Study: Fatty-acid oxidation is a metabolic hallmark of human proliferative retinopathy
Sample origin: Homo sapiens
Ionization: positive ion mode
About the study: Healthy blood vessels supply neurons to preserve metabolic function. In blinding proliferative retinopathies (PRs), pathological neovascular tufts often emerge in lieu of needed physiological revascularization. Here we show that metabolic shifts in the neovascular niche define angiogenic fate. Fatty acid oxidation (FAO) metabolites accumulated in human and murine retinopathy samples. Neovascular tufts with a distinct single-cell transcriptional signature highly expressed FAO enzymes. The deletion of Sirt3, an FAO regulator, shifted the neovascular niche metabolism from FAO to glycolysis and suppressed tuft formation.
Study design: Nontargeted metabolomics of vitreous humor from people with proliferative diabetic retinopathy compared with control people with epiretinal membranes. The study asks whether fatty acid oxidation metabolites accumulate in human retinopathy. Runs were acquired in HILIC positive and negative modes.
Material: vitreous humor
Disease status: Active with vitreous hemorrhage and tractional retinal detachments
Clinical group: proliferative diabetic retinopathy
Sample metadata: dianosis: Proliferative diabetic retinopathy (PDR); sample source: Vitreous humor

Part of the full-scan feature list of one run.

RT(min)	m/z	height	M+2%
9.61	174.124	1.3e5	-
9.62	203.139	1.6e5	-
9.62	240.029	1.5e5	-
9.63	191.139	4.7e5	-
9.65	100.076	3.7e5	-
9.67	217.107	7.2e5	-
9.70	217.107	7.5e5	-
9.71	84.960	6.0e5	-
9.71	100.076	4.0e5	-
9.72	152.947	1.2e5	-
9.73	141.000	9.6e5	-
9.73	144.982	8.1e5	-
9.74	161.128	1.7e6	-
9.75	132.102	5.0e5	-
9.76	162.132	3.9e5	-
9.77	114.091	7.4e5	-
9.77	149.023	7.1e5	-
9.79	302.135	1.9e5	-
9.79	172.108	1.6e5	-
9.79	116.107	1.2e5	-
9.80	183.110	5.2e5	-
9.80	205.092	3.8e5	-
9.80	204.147	2.7e5	-
9.81	83.060	4.4e5	-
9.81	84.081	2.7e5	-
9.81	162.125	1.2e5	-
9.81	176.122	1.1e5	-
9.82	204.154	1.2e6	-
9.82	161.132	1.2e5	-
9.87	144.982	8.7e5	-
9.88	118.065	6.8e5	-
9.90	178.086	4.7e5	-
9.90	83.060	4.5e5	-
9.92	146.117	4.7e5	-
9.95	265.112	3.5e5	4
9.95	122.071	1.3e5	-
9.97	220.934	1.5e5	-
10.01	188.176	1.5e6	-
10.03	217.107	7.6e5	-
10.04	173.081	1.2e5	-
